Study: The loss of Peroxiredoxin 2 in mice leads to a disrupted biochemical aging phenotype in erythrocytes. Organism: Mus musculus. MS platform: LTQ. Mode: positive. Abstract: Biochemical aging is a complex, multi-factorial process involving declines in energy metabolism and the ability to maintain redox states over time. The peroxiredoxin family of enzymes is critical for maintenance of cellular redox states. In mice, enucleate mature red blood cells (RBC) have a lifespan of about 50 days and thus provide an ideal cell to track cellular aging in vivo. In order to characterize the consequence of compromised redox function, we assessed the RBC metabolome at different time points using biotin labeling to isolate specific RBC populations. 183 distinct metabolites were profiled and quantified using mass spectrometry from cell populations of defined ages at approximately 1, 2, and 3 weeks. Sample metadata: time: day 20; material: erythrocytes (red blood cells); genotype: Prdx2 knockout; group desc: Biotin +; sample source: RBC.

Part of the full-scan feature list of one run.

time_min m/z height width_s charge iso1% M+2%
3.30 811.0 1.2e4 5 - - -
3.30 309.1 7.1e3 5 - - -
3.31 411.1 3.9e4 6 - - -
3.31 810.5 9.6e3 3 - - -
3.32 476.2 5.9e3 2 - - -
3.33 250.1 1.0e4 7 - - -
3.33 564.3 4.2e4 2 1 30 7
3.33 286.1 9.5e3 20 - - -
3.34 322.3 8.0e3 14 - - -
3.34 504.3 6.8e3 2 - - -
3.35 409.2 1.3e4 6 - - -
3.35 805.8 7.0e3 9 - - -
3.35 119.1 1.3e4 21 - - -
3.36 344.2 6.4e3 3 - - -
3.37 208.1 2.2e4 22 - - -
3.37 312.3 7.8e3 5 - - -
3.37 393.1 7.5e3 3 - - -
3.38 407.5 6.3e3 7 - - -
3.38 346.2 7.0e3 14 - - -
3.38 355.2 6.7e3 2 - - -
3.38 368.4 5.8e3 14 - - -
3.40 133.1 2.0e4 22 - - -
3.40 342.5 5.9e3 3 - - -
3.40 387.3 5.9e3 6 - - -
3.40 211.0 2.3e4 14 - - -
3.40 237.1 1.1e4 13 - - -
3.40 341.2 9.8e3 3 - - -
3.42 192.1 2.4e4 4 - - -
3.42 191.1 1.8e4 22 - - -
3.42 259.2 9.5e3 20 - - -
3.42 494.0 7.1e3 3 1 43 -
3.43 608.3 4.0e4 2 1 34 -
3.43 146.2 2.8e4 3 - - -
3.43 101.2 9.3e3 22 - - -
3.43 126.2 8.1e3 15 - - -
3.43 422.2 7.3e3 2 - - -
3.43 326.4 6.5e3 9 - - -
3.43 303.3 6.4e3 6 - - -
3.43 378.0 1.5e4 2 - - -
3.43 379.1 8.6e3 2 - - -
3.43 384.3 7.9e3 15 - - -
3.43 363.2 6.4e3 3 - - -
3.44 177.0 2.4e4 22 - - -
3.44 275.2 7.0e3 7 - - -
3.44 317.3 6.2e3 3 - - -
3.45 174.1 3.8e4 21 - - -
3.45 233.3 2.2e4 7 - - -
3.45 385.3 7.7e3 14 - - -
3.45 305.2 6.2e3 6 - - -
3.45 548.3 6.0e3 2 - - -
3.46 190.1 1.6e4 22 - - -
3.46 408.3 1.1e4 6 - - -
3.46 359.3 5.9e3 5 - - -
3.46 175.0 3.3e4 45 - - -
3.46 160.2 1.6e4 22 - - -
3.46 264.1 8.5e3 7 - - -
3.47 176.1 3.1e4 7 - - -
3.47 412.6 1.3e4 5 - - -
3.47 238.1 8.3e3 14 - - -
3.47 318.0 7.4e3 2 - - -
3.48 159.1 2.4e4 8 - - -
3.48 323.3 2.0e4 35 - - -
3.48 128.2 1.5e4 8 - - -
3.48 314.1 9.2e3 6 - - -
3.48 812.0 6.2e3 7 - - -
3.48 155.1 2.0e4 48 - - -
3.48 453.9 1.2e4 9 - - -
3.49 410.1 1.7e4 10 - - -
3.49 322.2 8.4e3 4 - - -
3.49 345.2 6.1e3 12 - - -
3.50 464.0 4.9e4 2 1 21 -
3.50 229.1 1.3e4 22 - - -
3.50 453.3 1.1e4 2 - - -
3.50 441.2 8.9e3 2 - - -
3.50 475.5 8.2e3 4 - - -
3.51 652.3 2.7e4 2 1 37 -
3.51 322.4 6.3e3 9 - - -
3.52 411.6 3.9e4 22 - - -
3.52 370.2 1.1e4 2 - - -
3.52 336.1 7.1e3 3 - - -
3.52 410.8 3.2e4 3 - - -
3.52 178.1 2.4e4 36 - - -
3.52 328.1 6.0e3 6 - - -
3.53 389.3 1.0e4 3 - - -
3.53 466.2 8.8e3 2 - - -
3.54 290.1 1.3e4 2 - - -
3.54 266.1 1.1e4 8 - - -
3.54 386.3 6.2e3 3 - - -
3.54 419.2 3.3e4 4 - - -
3.54 220.1 2.3e4 4 - - -
3.54 611.9 2.3e4 2 - - -
3.54 242.1 2.0e4 6 - - -
3.54 311.9 1.9e4 2 - - -
3.54 254.1 1.8e4 2 - - -
3.54 430.8 1.8e4 2 - - -
3.54 291.2 1.6e4 2 - - -
3.54 435.4 1.5e4 3 - - -
3.54 604.7 1.3e4 2 - - -
3.54 429.1 1.3e4 4 - - -
3.54 407.3 1.2e4 8 - - -
3.54 518.0 1.1e4 3 - - -
3.54 433.1 1.0e4 2 - - -
3.54 460.1 9.2e3 3 - - -
3.54 326.3 8.9e3 5 - - -
3.54 406.1 6.1e3 2 - - -
3.55 416.2 5.2e4 3 - - -
3.55 424.2 4.7e4 2 - - -
3.55 384.9 4.1e4 2 - - -
3.55 427.2 3.9e4 3 1 46 -
3.55 449.8 3.8e4 3 1 48 -
3.55 241.0 3.8e4 3 - - -
3.55 597.7 3.7e4 2 1 55 -
3.55 337.1 2.0e4 2 - - -
3.55 461.1 1.4e4 2 1 29 -
3.55 431.6 1.2e4 3 - - -
3.55 363.1 9.1e3 5 - - -
3.55 584.1 8.6e3 3 - - -
3.55 470.1 7.6e3 3 - - -
3.55 425.2 5.7e4 3 - - -
3.55 359.5 5.3e4 2 - - -
3.55 361.8 4.9e4 2 - - -
3.55 595.9 4.3e4 2 - - -
3.55 376.7 4.2e4 2 - - -
3.55 399.2 2.4e4 2 1 32 -
3.55 414.5 1.9e4 3 - - -
3.55 358.2 1.8e4 3 - - -
3.55 592.9 1.5e4 3 - - -
3.55 341.2 1.3e4 2 - - -
3.55 602.0 9.6e3 3 - - -
3.55 606.4 8.1e3 3 - - -
3.55 605.3 7.7e3 3 - - -
3.55 614.2 7.5e3 4 - - -
3.55 468.7 7.3e3 3 - - -
3.55 553.0 7.3e3 2 - - -
3.55 372.4 7.1e3 1 - - -
3.56 594.8 5.8e4 2 - - -
3.56 377.3 5.8e4 4 - - -
3.56 219.1 5.3e4 3 - - -
3.56 596.7 5.0e4 3 - - -
3.56 314.3 4.6e4 4 - - -
3.56 233.0 3.3e4 3 - - -
3.56 381.7 3.1e4 2 - - -
3.56 593.9 2.8e4 2 - - -
3.56 413.2 2.2e4 4 - - -
3.56 577.9 2.0e4 2 - - -
3.56 414.0 1.9e4 4 - - -
3.56 331.0 1.6e4 9 - - -
3.56 444.2 1.6e4 4 - - -
3.56 420.1 1.6e4 3 1 34 -
3.56 422.1 1.6e4 2 - - -
3.56 758.2 1.3e4 2 - - -
3.56 601.0 9.1e3 2 - - -
3.56 549.1 6.5e3 4 - - -
3.56 519.3 6.3e3 2 - - -
3.56 607.0 5.9e3 2 - - -
3.57 426.2 5.1e4 3 - - -
3.57 382.2 2.6e4 4 - - -
3.57 226.1 2.5e4 5 - - -
3.57 409.0 1.9e4 4 - - -
3.57 310.8 1.1e4 6 - - -
3.57 380.1 9.1e3 4 - - -
3.57 563.1 8.8e3 3 - - -
3.57 536.1 8.7e3 2 - - -
3.57 405.2 7.6e3 4 - - -
3.57 496.3 6.8e3 2 - - -
3.57 516.8 5.8e3 2 - - -
3.57 297.0 2.5e4 3 - - -
3.57 329.3 2.4e4 6 - - -
3.57 298.0 2.3e4 3 - - -
3.57 289.0 2.0e4 4 - - -
3.57 443.5 1.9e4 3 - - -
3.57 398.2 1.2e4 4 - - -
3.57 467.2 9.5e3 5 - - -
3.57 811.7 9.3e3 3 - - -
3.57 455.2 8.6e3 2 - - -
3.57 591.6 8.0e3 3 - - -
3.57 486.2 7.8e3 2 - - -
3.57 320.8 7.6e3 5 - - -
3.57 549.9 7.1e3 1 - - -
3.57 609.9 7.0e3 1 - - -
3.57 349.2 6.4e3 2 - - -
3.58 311.9 2.5e4 2 - - -
3.58 296.1 2.2e4 3 - - -
3.58 311.1 1.9e4 5 - - -
3.58 696.4 1.7e4 3 - - -
3.58 265.1 1.5e4 11 - - -
3.58 453.8 1.1e4 2 - - -
3.58 309.1 1.1e4 6 - - -
3.58 309.9 8.3e3 4 - - -
3.58 340.1 7.1e3 8 - - -
3.59 357.2 1.6e4 4 - - -
3.59 307.0 1.5e4 11 - - -
3.59 364.0 7.2e3 2 - - -
3.59 441.3 6.8e3 2 - - -
3.59 333.0 6.5e3 5 - - -
3.60 410.4 2.4e4 5 - - -
3.60 466.1 9.5e3 2 - - -
3.60 317.2 8.3e3 10 - - -
3.60 390.1 6.7e3 4 - - -
3.61 141.2 1.9e4 5 - - -
